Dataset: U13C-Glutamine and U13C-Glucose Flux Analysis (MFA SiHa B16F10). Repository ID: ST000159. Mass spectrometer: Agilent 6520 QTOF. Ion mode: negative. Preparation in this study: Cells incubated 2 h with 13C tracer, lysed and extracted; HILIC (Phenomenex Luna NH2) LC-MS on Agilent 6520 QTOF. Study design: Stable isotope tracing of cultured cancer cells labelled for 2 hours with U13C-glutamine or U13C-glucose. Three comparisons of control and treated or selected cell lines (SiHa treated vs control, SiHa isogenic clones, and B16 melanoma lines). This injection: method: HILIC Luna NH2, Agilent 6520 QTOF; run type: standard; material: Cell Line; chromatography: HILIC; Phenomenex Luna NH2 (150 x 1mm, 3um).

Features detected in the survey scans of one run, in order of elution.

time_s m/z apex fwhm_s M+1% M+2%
980 274.890 1.2e3 6 - -
980 480.954 8.5e2 10 - -
980 259.919 7.4e2 10 - -
981 540.920 1.1e3 20 - -
982 230.017 9.2e2 13 - -
982 320.163 8.0e2 42 - -
983 687.103 1.1e3 22 - -
983 434.296 9.4e2 10 - -
983 439.111 8.3e2 13 - -
983 193.053 8.3e2 7 - -
983 120.040 7.7e2 12 - -
984 326.980 1.4e3 13 - -
984 388.969 1.3e3 21 - -
985 350.892 1.3e3 6 - -
985 405.155 1.2e3 8 - -
986 118.943 1.5e3 17 - -
986 408.869 1.2e3 16 - -
986 310.990 1.1e3 11 - -
986 291.033 9.7e2 6 - -
986 330.987 8.8e2 16 - -
987 300.972 1.0e3 10 - -
987 217.103 9.1e2 20 - -
987 275.111 7.7e2 9 - -
987 422.966 7.4e2 7 - -
988 274.887 1.7e3 17 - -
988 257.925 1.2e3 37 - -
988 312.984 8.3e2 19 - -
989 367.927 1.5e3 16 - -
989 334.864 9.3e2 17 - -
989 197.959 7.8e2 17 - -
990 365.931 1.8e3 17 - -
990 198.996 1.6e3 25 - -
990 271.100 1.1e3 42 - -
990 368.926 1.1e3 11 - -
990 452.971 8.6e2 9 - -
990 157.923 7.9e2 7 - -
990 443.906 7.3e2 15 - -
991 271.097 1.1e3 52 - -
991 581.370 8.1e2 10 - -
992 290.037 1.6e3 23 - -
992 300.977 1.1e3 12 - -
993 176.976 8.7e2 14 - -
993 120.036 8.2e2 18 - -
994 418.912 9.3e2 12 - -
995 88.989 1.7e3 13 - -
995 285.097 1.1e3 9 - -
995 266.153 8.5e2 7 - -
995 415.975 7.8e2 12 - -
996 152.931 8.9e2 20 - -
997 440.872 1.5e3 26 34 -
997 448.270 1.1e3 54 - -
997 405.156 1.1e3 22 - -
997 211.077 8.7e2 33 - -
998 196.910 1.3e3 16 - -
999 457.288 8.3e2 10 - -
999 430.834 8.0e2 8 - -
999 570.933 7.7e2 18 - -
1000 404.235 1.3e3 20 - -
1001 210.931 1.5e3 9 - -
1001 265.007 1.1e3 33 - -
1001 439.109 9.2e2 14 - -
1001 347.209 8.6e2 20 - -
1001 173.075 7.8e2 31 - -
1002 275.106 1.3e3 34 - -
1002 176.925 1.2e3 14 - -
1002 406.247 1.1e3 36 - -
1002 434.292 9.7e2 11 - -
1002 424.032 8.2e2 16 - -
1003 390.829 1.0e3 23 - -
1003 388.829 8.4e2 27 - -
1003 358.886 7.7e2 11 - -
1004 502.012 1.1e3 18 - -
1004 261.128 9.4e2 26 - -
1004 176.980 7.9e2 9 - -
1005 314.852 1.1e3 16 - -
1005 435.276 9.6e2 34 - -
1005 439.113 9.5e2 14 38 -
1006 312.852 1.4e3 20 - -
1006 143.107 1.2e3 31 - -
1006 283.262 8.8e2 15 - -
1006 347.212 7.5e2 10 - -
1007 234.872 1.7e3 21 - -
1007 312.893 1.1e3 7 - -
1007 457.293 1.0e3 13 - -
1007 266.151 9.6e2 34 - -
1007 334.147 7.8e2 19 - -
1007 413.876 7.6e2 10 - -
1007 517.850 7.4e2 23 - -
1007 643.361 7.3e2 34 - -
1007 407.269 7.2e2 10 - -
1008 315.849 1.7e3 20 - -
1008 242.874 1.2e3 16 - -
1008 285.096 1.1e3 19 - -
1008 217.103 8.1e2 20 - -
1008 491.298 8.0e2 58 - -
1008 415.874 7.8e2 22 - -
1008 377.191 7.3e2 18 - -
1009 316.848 1.8e3 17 - -
1009 317.852 1.3e3 12 - -
1009 378.815 9.3e2 16 - -
1009 380.904 8.5e2 42 - -
1010 162.893 1.6e3 15 - -
1010 242.871 1.5e3 11 - -
1010 233.048 1.3e3 21 - -
1010 454.794 8.8e2 15 - -
1010 164.895 7.8e2 13 - -
1010 462.285 7.3e2 28 - -
1011 459.307 1.5e3 84 - -
1011 312.897 1.1e3 12 - -
1011 156.894 9.8e2 18 - -
1011 354.859 8.3e2 17 - -
1011 519.331 8.2e2 106 - -
1012 587.306 1.7e3 24 - -
1012 601.323 1.6e3 25 44 -
1012 160.892 1.1e3 16 - -
1012 458.819 9.1e2 16 - -
1012 235.178 8.0e2 9 - -
1012 519.847 7.8e2 24 - -
1013 192.069 1.3e3 66 - -
1013 239.871 1.3e3 20 - -
1014 214.914 1.3e3 14 - -
1014 253.019 9.5e2 58 - -
1014 438.966 9.1e2 24 - -
1014 372.861 8.9e2 13 - -
1015 320.849 1.1e3 7 - -
1015 476.302 7.5e2 10 - -
1015 579.814 7.2e2 24 - -
1016 966.996 1.5e3 67 - -
1016 265.004 1.4e3 22 - -
1016 463.276 1.1e3 37 - -
1016 287.909 9.5e2 10 - -
1016 311.898 7.8e2 10 - -
1016 477.288 7.5e2 14 - -
1017 364.888 1.3e3 32 - -
1017 457.826 1.1e3 28 - -
1017 336.991 1.1e3 8 - -
1017 318.149 1.0e3 105 - -
1017 270.887 8.8e2 15 - -
1018 594.773 9.7e2 26 - -
1018 437.971 9.6e2 37 - -
1018 120.037 7.7e2 13 - -
1019 361.191 1.1e3 61 - -
1019 371.866 1.0e3 22 - -
1019 287.913 1.0e3 22 - -
1019 406.242 9.0e2 18 - -
1019 418.251 8.7e2 40 - -
1019 465.285 8.7e2 21 - -
1019 415.873 8.4e2 16 - -
1020 514.947 1.5e3 43 - -
1020 439.873 7.8e2 30 - -
1020 141.015 7.8e2 32 - -
1021 461.290 1.7e3 63 - -
1021 192.069 1.4e3 27 - -
1021 283.265 8.9e2 43 - -
1021 455.836 8.5e2 15 - -
1021 612.786 7.7e2 28 - -
1023 159.895 1.2e3 7 - -
1023 261.126 9.1e2 26 - -
1023 259.921 8.9e2 46 - -
1023 490.803 7.8e2 40 - -
1023 242.870 7.3e2 7 - -
1024 430.834 1.6e3 42 - -
1024 518.848 1.4e3 50 - -
1024 536.806 1.3e3 36 - -
1024 552.817 1.2e3 35 - -
1024 353.858 9.2e2 33 - -
1024 533.807 9.0e2 12 - -
1024 455.832 8.8e2 13 - -
1024 442.868 8.0e2 28 - -
1025 500.837 1.1e3 18 - -
1025 458.828 1.1e3 16 - -
1025 275.879 7.4e2 25 - -
1026 535.808 1.4e3 38 - -
1026 578.816 1.2e3 50 - -
1026 536.810 1.2e3 7 - -
1027 318.883 1.0e3 10 - -
1027 235.110 8.6e2 16 - -
1027 493.313 7.8e2 71 - -
1028 214.918 8.8e2 11 - -
1029 347.212 9.9e2 26 - -
1030 252.923 1.5e3 11 - -
1030 177.036 1.1e3 17 - -
1030 253.020 7.8e2 5 - -
1031 417.268 7.9e2 20 - -
1031 476.311 7.5e2 23 - -
1031 506.810 7.4e2 10 43 -
1031 691.975 7.2e2 49 - -
1032 404.232 1.4e3 105 - -
1032 330.901 8.3e2 15 - -
1032 138.936 7.3e2 49 - -
1033 448.271 1.2e3 61 - -
1033 353.860 9.9e2 27 - -
1034 418.249 9.6e2 25 - -
1034 227.198 8.4e2 6 - -
1034 405.156 8.1e2 59 - -
1034 304.166 7.4e2 16 - -
1035 233.043 1.0e3 15 - -
1035 489.294 8.9e2 74 - -
1035 450.288 8.4e2 45 - -
1036 134.972 1.1e3 68 - -
